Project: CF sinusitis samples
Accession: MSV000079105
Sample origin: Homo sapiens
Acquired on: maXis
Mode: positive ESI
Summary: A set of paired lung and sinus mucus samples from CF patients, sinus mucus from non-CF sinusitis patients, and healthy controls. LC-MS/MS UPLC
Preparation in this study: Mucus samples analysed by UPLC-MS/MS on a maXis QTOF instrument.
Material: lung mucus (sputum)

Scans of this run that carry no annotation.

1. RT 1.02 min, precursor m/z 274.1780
108.006 -> I=52
110.070 -> I=93
113.086 -> I=84
124.080 -> I=51
125.071 -> I=52
129.102 -> I=81
134.943 -> I=100
151.021 -> I=57
167.010 -> I=55
172.063 -> I=63
186.903 -> I=58
194.910 -> I=91
198.957 -> I=84
199.047 -> I=56
209.955 -> I=60
210.968 -> I=54
212.918 -> I=66
214.918 -> I=99
216.968 -> I=54
224.922 -> I=55
230.930 -> I=54
231.928 -> I=57
232.950 -> I=55
235.952 -> I=76
240.038 -> I=55
242.924 -> I=57
250.936 -> I=59
261.943 -> I=54

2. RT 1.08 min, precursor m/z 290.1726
95.050 -> I=45
110.071 -> I=51
116.070 -> I=68
125.035 -> I=51
130.126 -> I=45
131.083 -> I=51
132.101 -> I=72
134.945 -> I=65
136.040 -> I=50
140.074 -> I=47
166.933 -> I=51
169.926 -> I=48
170.964 -> I=49
179.098 -> I=46
185.917 -> I=60
187.908 -> I=59
189.020 -> I=57
204.916 -> I=100
207.109 -> I=50
211.000 -> I=48
224.909 -> I=45
238.893 -> I=59
242.924 -> I=50
245.935 -> I=49
246.935 -> I=50
248.872 -> I=50
249.950 -> I=56
250.920 -> I=60

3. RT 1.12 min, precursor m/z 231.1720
97.993 -> I=51
115.970 -> I=72
118.921 -> I=51
124.008 -> I=51
124.973 -> I=54
132.084 -> I=54
133.975 -> I=56
136.066 -> I=59
138.925 -> I=63
138.967 -> I=50
140.956 -> I=51
150.918 -> I=71
152.947 -> I=54
155.920 -> I=50
164.923 -> I=64
164.951 -> I=57
168.926 -> I=52
169.913 -> I=50
178.924 -> I=91
182.935 -> I=60
182.987 -> I=100
184.043 -> I=56
185.903 -> I=54
191.947 -> I=84
200.948 -> I=56
212.916 -> I=88
213.971 -> I=54
214.868 -> I=51

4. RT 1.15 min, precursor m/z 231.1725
111.076 -> I=50
118.056 -> I=52
119.038 -> I=49
120.078 -> I=59
121.987 -> I=63
128.069 -> I=55
129.107 -> I=50
130.934 -> I=54
133.983 -> I=58
137.043 -> I=49
140.930 -> I=63
142.962 -> I=53
142.991 -> I=60
143.995 -> I=100
147.989 -> I=58
155.923 -> I=68
158.927 -> I=49
172.948 -> I=56
178.000 -> I=53
182.979 -> I=54
184.968 -> I=83
192.873 -> I=58
192.945 -> I=64
197.928 -> I=65
199.921 -> I=51
200.961 -> I=58
212.915 -> I=92
215.949 -> I=53

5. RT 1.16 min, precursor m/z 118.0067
88.952 -> I=100
97.993 -> I=93
100.958 -> I=70
103.053 -> I=71
113.960 -> I=80
114.011 -> I=69

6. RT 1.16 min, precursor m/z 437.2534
127.095 -> I=22
129.075 -> I=17
136.078 -> I=32
155.084 -> I=24
187.071 -> I=41
187.109 -> I=38
217.084 -> I=22
223.156 -> I=100
224.157 -> I=40
244.133 -> I=17
247.113 -> I=17
251.152 -> I=62
252.158 -> I=22
293.118 -> I=44
315.301 -> I=17
330.397 -> I=18
336.893 -> I=17
344.860 -> I=19
363.351 -> I=17
367.395 -> I=18
380.238 -> I=25
390.852 -> I=19
394.852 -> I=19
407.351 -> I=20
413.184 -> I=17
418.871 -> I=26
428.247 -> I=19
437.256 -> I=21

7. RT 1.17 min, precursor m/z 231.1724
88.952 -> I=80
107.044 -> I=55
110.072 -> I=63
113.074 -> I=65
116.002 -> I=72
118.063 -> I=57
126.094 -> I=55
130.106 -> I=53
133.978 -> I=59
136.942 -> I=72
136.975 -> I=71
138.128 -> I=59
144.000 -> I=60
146.916 -> I=69
150.914 -> I=62
155.919 -> I=73
161.913 -> I=55
166.935 -> I=75
170.061 -> I=65
173.916 -> I=65
176.979 -> I=65
178.932 -> I=100
190.921 -> I=56
191.937 -> I=68
192.935 -> I=54
212.918 -> I=55
214.947 -> I=56
222.942 -> I=73

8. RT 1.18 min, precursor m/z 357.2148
129.102 -> I=100
130.101 -> I=23
147.111 -> I=21
152.065 -> I=22
186.927 -> I=23
194.910 -> I=37
212.140 -> I=23
226.918 -> I=21
233.893 -> I=25
238.923 -> I=21
239.936 -> I=29
243.057 -> I=21
245.870 -> I=24
252.878 -> I=24
254.869 -> I=23
272.885 -> I=23
280.062 -> I=22
284.714 -> I=24
289.089 -> I=28
289.915 -> I=24
297.099 -> I=22
297.868 -> I=23
299.922 -> I=22
312.378 -> I=24
312.892 -> I=23
315.909 -> I=23
325.754 -> I=23
326.854 -> I=23

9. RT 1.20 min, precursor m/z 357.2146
95.023 -> I=19
129.103 -> I=100
130.051 -> I=19
130.105 -> I=35
147.111 -> I=30
158.082 -> I=24
160.090 -> I=21
180.021 -> I=19
212.920 -> I=46
217.960 -> I=22
230.935 -> I=21
239.940 -> I=23
240.139 -> I=29
244.129 -> I=31
245.873 -> I=21
251.002 -> I=19
251.886 -> I=25
259.152 -> I=21
260.919 -> I=20
268.904 -> I=21
271.912 -> I=19
272.890 -> I=19
276.850 -> I=20
288.927 -> I=18
291.890 -> I=20
297.903 -> I=19
305.859 -> I=22
331.208 -> I=30

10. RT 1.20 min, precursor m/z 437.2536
127.089 -> I=29
136.066 -> I=17
155.084 -> I=44
187.111 -> I=29
199.111 -> I=18
223.158 -> I=100
224.163 -> I=27
251.153 -> I=75
279.040 -> I=18
310.916 -> I=21
324.667 -> I=22
331.984 -> I=18
336.382 -> I=17
350.344 -> I=17
352.195 -> I=19
356.844 -> I=18
360.886 -> I=21
364.191 -> I=32
364.855 -> I=17
368.414 -> I=20
371.020 -> I=24
372.843 -> I=26
380.225 -> I=21
386.149 -> I=19
392.116 -> I=18
398.383 -> I=18
402.837 -> I=19
413.208 -> I=18

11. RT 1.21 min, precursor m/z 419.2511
110.074 -> I=82
130.053 -> I=51
136.066 -> I=57
157.130 -> I=63
175.102 -> I=53
181.108 -> I=84
185.171 -> I=100
186.167 -> I=70
191.114 -> I=60
209.108 -> I=85
215.142 -> I=78
217.084 -> I=52
242.090 -> I=60
243.135 -> I=56
253.090 -> I=63
272.891 -> I=53
297.027 -> I=58
302.904 -> I=60
310.387 -> I=51
320.906 -> I=67
327.106 -> I=56
331.349 -> I=50
347.856 -> I=75
364.893 -> I=55
370.898 -> I=51
375.851 -> I=54
380.864 -> I=51
392.968 -> I=53

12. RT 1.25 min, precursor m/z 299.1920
110.075 -> I=36
111.066 -> I=27
119.053 -> I=30
129.101 -> I=67
134.940 -> I=29
144.908 -> I=28
156.077 -> I=100
194.907 -> I=32
196.062 -> I=26
203.139 -> I=30
207.091 -> I=51
209.092 -> I=26
209.116 -> I=31
212.918 -> I=39
225.103 -> I=44
227.172 -> I=27
230.052 -> I=36
243.114 -> I=66
244.119 -> I=32
246.195 -> I=33
253.078 -> I=29
258.159 -> I=28
260.913 -> I=34
266.261 -> I=30
278.907 -> I=33
280.052 -> I=27
282.913 -> I=33
296.917 -> I=59

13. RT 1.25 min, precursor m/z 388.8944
113.072 -> I=49
149.024 -> I=54
187.042 -> I=51
190.009 -> I=49
211.162 -> I=49
215.134 -> I=54
216.148 -> I=50
219.954 -> I=46
229.129 -> I=63
249.900 -> I=53
251.131 -> I=56
259.918 -> I=47
274.854 -> I=56
281.903 -> I=59
288.896 -> I=49
290.875 -> I=57
290.908 -> I=55
302.880 -> I=100
307.902 -> I=55
312.914 -> I=76
316.843 -> I=55
318.894 -> I=53
321.879 -> I=53
330.879 -> I=47
344.871 -> I=52
354.886 -> I=57
370.108 -> I=54
370.893 -> I=62

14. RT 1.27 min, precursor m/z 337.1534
103.056 -> I=9
108.047 -> I=10
120.080 -> I=100
121.084 -> I=18
133.057 -> I=9
136.078 -> I=12
139.108 -> I=11
156.119 -> I=9
167.092 -> I=10
175.115 -> I=9
176.054 -> I=9
177.101 -> I=16
178.108 -> I=9
202.017 -> I=11
202.088 -> I=9
234.897 -> I=9
236.043 -> I=9
237.084 -> I=11
269.924 -> I=9
272.893 -> I=10
280.905 -> I=9
283.184 -> I=9
289.892 -> I=10
291.915 -> I=9
292.904 -> I=13
294.023 -> I=9
296.876 -> I=10
305.894 -> I=10

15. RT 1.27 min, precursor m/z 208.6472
97.989 -> I=34
109.101 -> I=38
110.038 -> I=35
112.951 -> I=38
119.073 -> I=32
122.952 -> I=30
122.975 -> I=38
124.973 -> I=34
125.936 -> I=30
128.985 -> I=34
129.104 -> I=51
131.000 -> I=38
147.111 -> I=37
157.115 -> I=38
158.972 -> I=100
159.970 -> I=34
165.993 -> I=33
168.960 -> I=35
170.966 -> I=41
176.985 -> I=89
184.967 -> I=35
186.123 -> I=58
186.971 -> I=59
187.123 -> I=38
190.995 -> I=46
191.117 -> I=42
197.973 -> I=41
206.966 -> I=32

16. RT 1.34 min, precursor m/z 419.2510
136.080 -> I=36
136.987 -> I=38
144.066 -> I=66
173.131 -> I=44
185.168 -> I=56
186.170 -> I=38
187.159 -> I=45
207.097 -> I=100
212.149 -> I=36
228.073 -> I=44
253.081 -> I=36
280.248 -> I=38
291.871 -> I=37
291.894 -> I=36
302.316 -> I=42
310.815 -> I=36
319.858 -> I=38
323.850 -> I=45
328.953 -> I=40
331.215 -> I=38
338.408 -> I=49
347.177 -> I=38
348.889 -> I=50
350.821 -> I=38
356.923 -> I=36
359.352 -> I=37
388.358 -> I=48
408.223 -> I=37

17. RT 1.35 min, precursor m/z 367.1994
91.059 -> I=56
127.087 -> I=90
129.100 -> I=87
132.045 -> I=70
144.087 -> I=48
172.081 -> I=46
173.093 -> I=46
176.082 -> I=100
186.082 -> I=52
188.071 -> I=73
191.937 -> I=47
210.090 -> I=49
213.122 -> I=58
221.119 -> I=46
224.889 -> I=49
229.147 -> I=60
230.084 -> I=50
240.964 -> I=59
249.903 -> I=46
266.865 -> I=52
271.092 -> I=47
284.882 -> I=58
305.056 -> I=57
305.865 -> I=61
307.867 -> I=50
312.374 -> I=47
340.880 -> I=51
364.874 -> I=49

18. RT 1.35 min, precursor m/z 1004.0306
206.094 -> I=58
249.060 -> I=30
532.078 -> I=7
541.503 -> I=32
666.875 -> I=26
782.039 -> I=48
792.369 -> I=33
821.460 -> I=49
842.660 -> I=35
847.341 -> I=23
851.505 -> I=13
861.465 -> I=17
876.696 -> I=10
924.617 -> I=32
944.003 -> I=100
944.365 -> I=16
945.015 -> I=49
945.576 -> I=10
948.939 -> I=22
951.079 -> I=12
963.802 -> I=5

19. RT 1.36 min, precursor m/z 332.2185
113.076 -> I=46
129.104 -> I=100
130.049 -> I=50
131.061 -> I=56
140.008 -> I=49
165.906 -> I=48
174.045 -> I=56
182.097 -> I=46
186.115 -> I=49
216.075 -> I=54
216.886 -> I=60
221.927 -> I=55
225.128 -> I=49
234.904 -> I=46
242.880 -> I=55
245.879 -> I=95
260.907 -> I=59
261.052 -> I=46
266.901 -> I=49
272.894 -> I=85
290.894 -> I=52
292.905 -> I=94
294.897 -> I=49
299.874 -> I=49
308.909 -> I=50
310.913 -> I=54
327.114 -> I=46
328.858 -> I=51

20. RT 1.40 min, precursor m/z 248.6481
95.062 -> I=20
110.073 -> I=100
114.920 -> I=26
129.097 -> I=22
149.040 -> I=23
152.006 -> I=21
157.038 -> I=26
171.036 -> I=27
171.085 -> I=30
180.133 -> I=21
181.106 -> I=65
182.903 -> I=21
182.937 -> I=24
186.908 -> I=29
188.938 -> I=20
193.042 -> I=26
193.080 -> I=25
200.947 -> I=24
201.946 -> I=21
205.942 -> I=21
209.101 -> I=30
209.955 -> I=22
215.081 -> I=26
215.934 -> I=25
225.075 -> I=21
230.930 -> I=32
241.044 -> I=20
247.111 -> I=21

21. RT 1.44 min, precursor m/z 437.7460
115.091 -> I=64
120.082 -> I=38
127.087 -> I=100
129.102 -> I=38
155.082 -> I=50
159.089 -> I=43
227.092 -> I=38
229.123 -> I=36
244.129 -> I=38
293.127 -> I=38
296.931 -> I=42
312.170 -> I=38
330.890 -> I=38
336.364 -> I=46
338.917 -> I=49
363.191 -> I=45
367.861 -> I=43
372.227 -> I=40
372.841 -> I=57
375.326 -> I=35
379.168 -> I=36
380.653 -> I=36
384.328 -> I=35
387.014 -> I=40
391.135 -> I=40
393.232 -> I=36
393.323 -> I=43
396.883 -> I=41

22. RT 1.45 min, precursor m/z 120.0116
102.050 -> I=100
116.935 -> I=97

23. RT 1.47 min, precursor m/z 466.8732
141.105 -> I=24
155.085 -> I=38
169.136 -> I=24
187.015 -> I=26
189.086 -> I=32
216.102 -> I=25
226.167 -> I=26
292.905 -> I=38
308.919 -> I=35
310.178 -> I=29
310.917 -> I=48
325.112 -> I=33
329.345 -> I=58
332.865 -> I=42
334.039 -> I=26
336.904 -> I=24
338.957 -> I=26
344.882 -> I=26
352.873 -> I=64
353.887 -> I=27
357.859 -> I=25
366.172 -> I=28
370.885 -> I=100
378.905 -> I=35
388.864 -> I=27
441.021 -> I=30
444.321 -> I=26
446.827 -> I=25

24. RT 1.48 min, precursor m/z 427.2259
203.948 -> I=54
223.158 -> I=72
231.918 -> I=47
251.153 -> I=72
265.116 -> I=44
269.175 -> I=48
274.887 -> I=46
276.160 -> I=100
294.092 -> I=49
308.891 -> I=46
311.896 -> I=43
314.735 -> I=49
316.082 -> I=48
321.958 -> I=48
330.887 -> I=50
335.192 -> I=69
337.888 -> I=44
342.892 -> I=51
359.873 -> I=43
363.006 -> I=45
366.865 -> I=46
368.878 -> I=51
388.896 -> I=57
395.818 -> I=47
409.874 -> I=45
418.232 -> I=49
419.148 -> I=46
427.232 -> I=59

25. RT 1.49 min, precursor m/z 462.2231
127.082 -> I=39
175.072 -> I=82
186.126 -> I=40
203.066 -> I=95
203.102 -> I=42
225.024 -> I=44
236.041 -> I=42
240.135 -> I=65
242.152 -> I=42
249.098 -> I=39
252.085 -> I=44
260.093 -> I=100
287.096 -> I=42
297.113 -> I=40
299.905 -> I=45
307.099 -> I=45
309.152 -> I=41
314.848 -> I=44
331.125 -> I=44
343.165 -> I=50
346.688 -> I=42
356.352 -> I=41
365.871 -> I=41
370.881 -> I=79
374.891 -> I=41
377.852 -> I=50
381.851 -> I=47
400.368 -> I=45

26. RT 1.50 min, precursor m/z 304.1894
129.102 -> I=73
130.056 -> I=25
133.113 -> I=31
136.074 -> I=79
145.098 -> I=100
147.044 -> I=41
149.066 -> I=28
164.971 -> I=24
173.091 -> I=32
174.005 -> I=27
174.095 -> I=24
197.129 -> I=30
200.152 -> I=24
218.892 -> I=24
225.899 -> I=28
227.885 -> I=48
231.934 -> I=25
234.968 -> I=24
245.895 -> I=32
248.116 -> I=28
262.925 -> I=32
263.906 -> I=80
266.930 -> I=24
267.916 -> I=25
268.917 -> I=25
270.926 -> I=26
273.009 -> I=25
286.918 -> I=24

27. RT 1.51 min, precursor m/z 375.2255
110.057 -> I=16
138.084 -> I=17
156.079 -> I=16
157.133 -> I=31
161.090 -> I=26
185.126 -> I=18
187.145 -> I=100
195.085 -> I=18
199.946 -> I=17
213.889 -> I=16
238.969 -> I=17
243.088 -> I=19
243.840 -> I=16
244.032 -> I=21
245.867 -> I=18
254.870 -> I=17
269.927 -> I=17
272.896 -> I=18
276.901 -> I=17
293.256 -> I=21
304.903 -> I=17
322.884 -> I=20
329.890 -> I=18
336.368 -> I=20
338.869 -> I=26
354.892 -> I=39
356.887 -> I=38
369.041 -> I=17

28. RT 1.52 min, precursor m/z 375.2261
99.048 -> I=15
132.107 -> I=13
155.011 -> I=15
155.054 -> I=13
157.065 -> I=13
161.092 -> I=26
172.081 -> I=16
181.013 -> I=14
187.144 -> I=100
189.152 -> I=14
191.078 -> I=13
209.969 -> I=16
215.135 -> I=20
244.085 -> I=15
276.895 -> I=27
281.890 -> I=14
290.906 -> I=16
293.757 -> I=14
294.898 -> I=19
306.918 -> I=17
310.918 -> I=15
312.911 -> I=19
319.873 -> I=16
336.872 -> I=20
337.864 -> I=19
346.195 -> I=13
354.888 -> I=25
356.886 -> I=20

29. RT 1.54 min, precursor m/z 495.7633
127.091 -> I=23
136.082 -> I=24
155.083 -> I=100
232.927 -> I=29
253.132 -> I=28
263.175 -> I=25
269.117 -> I=25
364.977 -> I=28
370.706 -> I=25
377.110 -> I=25
385.055 -> I=28
390.412 -> I=23
394.967 -> I=26
398.387 -> I=52
407.926 -> I=30
411.007 -> I=23
417.760 -> I=24
418.720 -> I=90
419.841 -> I=24
426.334 -> I=27
436.320 -> I=29
438.451 -> I=30
450.180 -> I=26
455.801 -> I=29
461.987 -> I=24
478.820 -> I=24
479.247 -> I=23
484.779 -> I=29

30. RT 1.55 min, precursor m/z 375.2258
132.111 -> I=8
143.114 -> I=11
155.078 -> I=7
157.136 -> I=13
162.098 -> I=10
169.135 -> I=7
180.959 -> I=8
187.146 -> I=100
188.150 -> I=19
220.964 -> I=8
231.979 -> I=8
253.883 -> I=8
258.067 -> I=9
271.046 -> I=8
271.115 -> I=7
276.893 -> I=11
279.992 -> I=8
290.872 -> I=9
292.909 -> I=8
307.033 -> I=7
311.102 -> I=8
312.908 -> I=11
317.868 -> I=8
328.883 -> I=9
338.880 -> I=12
342.403 -> I=8
354.896 -> I=11
356.878 -> I=11

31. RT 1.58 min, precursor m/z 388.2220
104.055 -> I=69
129.107 -> I=55
158.091 -> I=82
169.066 -> I=91
186.087 -> I=92
187.093 -> I=50
195.116 -> I=50
197.939 -> I=53
222.927 -> I=62
226.133 -> I=53
231.937 -> I=45
243.141 -> I=47
252.926 -> I=52
257.131 -> I=65
258.887 -> I=63
266.258 -> I=45
276.165 -> I=53
280.893 -> I=64
281.900 -> I=57
283.128 -> I=48
285.872 -> I=48
292.129 -> I=53
294.916 -> I=80
300.854 -> I=45
327.881 -> I=89
336.875 -> I=100
352.878 -> I=58
354.890 -> I=67

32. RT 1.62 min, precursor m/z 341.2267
110.072 -> I=100
115.087 -> I=35
120.078 -> I=84
191.117 -> I=36
194.088 -> I=31
206.062 -> I=32
212.143 -> I=32
230.877 -> I=49
234.900 -> I=37
240.180 -> I=71
253.168 -> I=51
256.094 -> I=32
257.923 -> I=35
260.939 -> I=33
263.176 -> I=38
266.160 -> I=39
276.169 -> I=33
284.851 -> I=33
287.953 -> I=34
299.922 -> I=43
306.894 -> I=35
308.913 -> I=32
312.044 -> I=39
314.882 -> I=51
315.863 -> I=35
328.891 -> I=33
332.709 -> I=32
336.151 -> I=35

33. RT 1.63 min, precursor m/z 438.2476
120.084 -> I=33
127.089 -> I=43
155.086 -> I=100
156.082 -> I=34
232.750 -> I=39
244.922 -> I=35
252.144 -> I=34
283.180 -> I=44
297.041 -> I=39
300.133 -> I=39
305.358 -> I=34
311.847 -> I=39
312.188 -> I=38
313.025 -> I=39
313.181 -> I=41
325.004 -> I=34
339.951 -> I=40
340.384 -> I=33
342.200 -> I=38
350.690 -> I=41
360.708 -> I=33
361.392 -> I=34
366.873 -> I=35
367.364 -> I=36
367.849 -> I=43
373.351 -> I=33
388.162 -> I=36
404.853 -> I=40

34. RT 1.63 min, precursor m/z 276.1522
112.092 -> I=44
115.095 -> I=49
120.081 -> I=93
129.107 -> I=42
134.942 -> I=84
140.961 -> I=36
152.955 -> I=75
165.901 -> I=42
166.092 -> I=36
183.040 -> I=47
186.033 -> I=46
192.884 -> I=36
198.110 -> I=38
198.963 -> I=43
199.927 -> I=36
208.918 -> I=38
209.952 -> I=36
212.921 -> I=78
213.924 -> I=100
222.060 -> I=36
230.933 -> I=39
232.936 -> I=50
234.081 -> I=42
237.115 -> I=45
239.943 -> I=39
248.940 -> I=38
261.924 -> I=39
263.143 -> I=40

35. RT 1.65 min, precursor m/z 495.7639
136.057 -> I=48
155.082 -> I=100
167.100 -> I=36
227.136 -> I=40
230.931 -> I=42
239.126 -> I=37
252.134 -> I=43
294.112 -> I=37
297.113 -> I=49
318.141 -> I=45
344.187 -> I=43
360.878 -> I=34
378.684 -> I=37
383.981 -> I=43
396.891 -> I=35
402.453 -> I=35
402.857 -> I=43
408.135 -> I=48
410.206 -> I=39
412.036 -> I=44
418.723 -> I=89
419.311 -> I=36
439.702 -> I=37
449.690 -> I=38
475.195 -> I=44
476.228 -> I=76
480.848 -> I=80
487.702 -> I=37

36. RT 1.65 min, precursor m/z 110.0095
99.931 -> I=92
106.064 -> I=100

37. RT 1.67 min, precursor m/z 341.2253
110.072 -> I=100
112.084 -> I=30
130.086 -> I=35
137.080 -> I=29
145.064 -> I=30
156.086 -> I=30
159.082 -> I=29
169.069 -> I=30
183.148 -> I=36
185.130 -> I=29
212.148 -> I=30
214.915 -> I=30
217.913 -> I=30
230.155 -> I=32
242.924 -> I=47
255.926 -> I=32
259.918 -> I=31
260.917 -> I=50
263.903 -> I=39
269.920 -> I=33
274.907 -> I=31
275.907 -> I=30
276.170 -> I=29
278.123 -> I=30
280.945 -> I=30
294.925 -> I=34
312.929 -> I=40
332.712 -> I=33

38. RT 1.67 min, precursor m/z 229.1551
93.072 -> I=50
110.073 -> I=100
112.012 -> I=38
116.070 -> I=67
122.034 -> I=50
122.952 -> I=50
134.935 -> I=39
137.906 -> I=49
142.958 -> I=38
146.921 -> I=43
152.949 -> I=35
155.922 -> I=50
176.993 -> I=35
179.125 -> I=51
180.922 -> I=34
181.986 -> I=38
182.934 -> I=38
183.935 -> I=42
186.974 -> I=45
191.942 -> I=81
192.942 -> I=42
200.946 -> I=77
201.952 -> I=42
206.042 -> I=40
208.090 -> I=54
210.030 -> I=49
217.044 -> I=40
223.111 -> I=40

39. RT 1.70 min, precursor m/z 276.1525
115.085 -> I=45
120.082 -> I=48
121.081 -> I=27
129.102 -> I=100
134.942 -> I=30
140.916 -> I=32
141.967 -> I=30
152.953 -> I=52
162.935 -> I=34
166.940 -> I=32
170.960 -> I=36
175.118 -> I=33
180.051 -> I=31
180.950 -> I=85
186.934 -> I=35
195.913 -> I=30
198.961 -> I=31
203.911 -> I=39
223.926 -> I=61
230.930 -> I=56
232.941 -> I=34
235.921 -> I=34
239.927 -> I=32
241.010 -> I=29
245.106 -> I=32
250.938 -> I=52
252.926 -> I=33
257.064 -> I=29

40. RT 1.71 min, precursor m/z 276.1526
110.075 -> I=56
120.080 -> I=36
134.941 -> I=100
148.035 -> I=39
152.954 -> I=70
153.960 -> I=35
180.948 -> I=59
195.041 -> I=38
198.961 -> I=55
199.016 -> I=36
202.892 -> I=43
203.766 -> I=38
204.893 -> I=34
208.110 -> I=35
210.959 -> I=34
218.892 -> I=36
221.930 -> I=38
228.133 -> I=34
229.921 -> I=35
230.925 -> I=34
231.921 -> I=37
236.951 -> I=35
237.118 -> I=39
240.942 -> I=34
250.936 -> I=65
251.163 -> I=46
251.942 -> I=38
268.131 -> I=44

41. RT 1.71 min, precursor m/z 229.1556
97.989 -> I=67
100.042 -> I=47
100.076 -> I=42
110.072 -> I=84
110.088 -> I=44
112.966 -> I=47
116.000 -> I=43
116.071 -> I=68
116.931 -> I=77
128.908 -> I=45
132.977 -> I=42
137.988 -> I=43
140.963 -> I=53
145.057 -> I=42
151.021 -> I=45
158.973 -> I=47
160.899 -> I=57
165.919 -> I=48
167.043 -> I=44
174.989 -> I=45
176.025 -> I=52
176.981 -> I=73
178.904 -> I=43
191.941 -> I=42
200.946 -> I=100
204.998 -> I=54
209.946 -> I=51
223.951 -> I=52

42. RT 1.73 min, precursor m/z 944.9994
196.955 -> I=56
203.059 -> I=54
203.176 -> I=20
448.914 -> I=8
455.920 -> I=100
459.279 -> I=37
508.214 -> I=38
559.230 -> I=76
698.063 -> I=30
724.398 -> I=56
792.666 -> I=52
797.931 -> I=63
802.525 -> I=86
820.656 -> I=31
825.332 -> I=80
840.351 -> I=62
854.673 -> I=34
861.021 -> I=61

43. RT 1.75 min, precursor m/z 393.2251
126.061 -> I=39
127.037 -> I=44
129.105 -> I=49
179.027 -> I=40
185.060 -> I=42
209.085 -> I=39
216.123 -> I=40
230.137 -> I=100
230.941 -> I=61
231.136 -> I=47
255.878 -> I=43
259.908 -> I=39
266.953 -> I=41
267.855 -> I=40
276.895 -> I=70
293.157 -> I=42
303.847 -> I=40
306.834 -> I=42
309.184 -> I=39
311.896 -> I=49
312.923 -> I=40
315.905 -> I=44
323.954 -> I=44
325.176 -> I=67
330.387 -> I=40
330.927 -> I=50
335.868 -> I=58
348.131 -> I=40

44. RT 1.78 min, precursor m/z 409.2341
98.068 -> I=36
120.087 -> I=33
127.086 -> I=33
129.101 -> I=34
195.113 -> I=100
241.941 -> I=38
244.063 -> I=36
244.129 -> I=45
274.072 -> I=33
282.107 -> I=55
312.176 -> I=54
312.910 -> I=35
316.859 -> I=34
317.176 -> I=33
319.001 -> I=38
321.380 -> I=33
328.891 -> I=33
330.923 -> I=35
334.298 -> I=37
341.236 -> I=60
352.871 -> I=46
354.888 -> I=49
360.149 -> I=45
361.215 -> I=60
370.384 -> I=39
370.882 -> I=80
381.245 -> I=33
388.892 -> I=50

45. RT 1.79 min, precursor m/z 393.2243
110.070 -> I=32
129.105 -> I=41
130.049 -> I=35
149.021 -> I=49
150.088 -> I=32
182.115 -> I=55
198.113 -> I=96
210.110 -> I=55
216.116 -> I=47
226.100 -> I=32
263.167 -> I=32
269.022 -> I=33
273.852 -> I=34
274.897 -> I=53
277.831 -> I=39
281.840 -> I=32
294.898 -> I=33
296.887 -> I=38
308.024 -> I=33
311.822 -> I=37
312.916 -> I=100
320.895 -> I=36
329.895 -> I=41
354.886 -> I=64
357.879 -> I=32
361.396 -> I=33
374.881 -> I=52
384.079 -> I=41

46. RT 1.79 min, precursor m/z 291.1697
118.004 -> I=29
129.101 -> I=100
134.947 -> I=35
143.118 -> I=66
145.117 -> I=33
155.061 -> I=32
155.080 -> I=30
186.135 -> I=40
204.936 -> I=29
214.919 -> I=37
215.907 -> I=39
222.063 -> I=35
223.871 -> I=29
230.154 -> I=35
230.934 -> I=36
240.736 -> I=30
242.927 -> I=31
243.930 -> I=31
248.158 -> I=36
257.300 -> I=30
258.905 -> I=30
260.920 -> I=36
268.901 -> I=31
269.922 -> I=35
273.062 -> I=30
273.901 -> I=31
279.080 -> I=30
283.104 -> I=32

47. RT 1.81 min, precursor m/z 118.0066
89.454 -> I=100
97.995 -> I=82

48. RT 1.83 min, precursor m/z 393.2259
105.948 -> I=49
129.104 -> I=82
130.102 -> I=56
132.100 -> I=44
139.072 -> I=45
141.082 -> I=46
150.092 -> I=51
180.104 -> I=69
181.096 -> I=49
193.078 -> I=48
198.110 -> I=48
212.122 -> I=51
244.104 -> I=46
253.892 -> I=57
263.194 -> I=47
264.954 -> I=53
273.858 -> I=45
309.182 -> I=100
311.201 -> I=46
318.872 -> I=54
321.205 -> I=47
330.853 -> I=53
330.995 -> I=49
333.396 -> I=54
339.202 -> I=82
349.019 -> I=52
366.899 -> I=51
379.103 -> I=68

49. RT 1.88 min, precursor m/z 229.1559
97.969 -> I=37
97.993 -> I=44
110.075 -> I=41
114.942 -> I=39
116.071 -> I=100
122.069 -> I=36
128.946 -> I=34
134.945 -> I=61
136.001 -> I=37
136.931 -> I=36
151.016 -> I=34
151.094 -> I=33
155.920 -> I=54
163.944 -> I=47
169.063 -> I=34
170.919 -> I=44
170.963 -> I=34
174.928 -> I=33
175.985 -> I=33
178.946 -> I=35
179.019 -> I=39
182.938 -> I=33
191.954 -> I=34
194.916 -> I=40
200.944 -> I=61
201.951 -> I=33
212.917 -> I=57
216.944 -> I=42

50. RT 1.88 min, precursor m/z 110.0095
91.748 -> I=12
97.985 -> I=100

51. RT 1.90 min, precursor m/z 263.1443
101.950 -> I=57
102.055 -> I=56
111.074 -> I=55
130.052 -> I=54
132.903 -> I=57
133.980 -> I=54
134.040 -> I=51
134.941 -> I=70
134.979 -> I=54
135.028 -> I=61
142.960 -> I=55
144.000 -> I=52
144.078 -> I=53
158.929 -> I=57
176.932 -> I=58
182.935 -> I=64
198.918 -> I=56
198.943 -> I=54
201.927 -> I=62
211.975 -> I=67
221.924 -> I=52
229.913 -> I=54
230.925 -> I=70
232.959 -> I=52
234.953 -> I=84
236.940 -> I=84
238.947 -> I=100
239.918 -> I=81
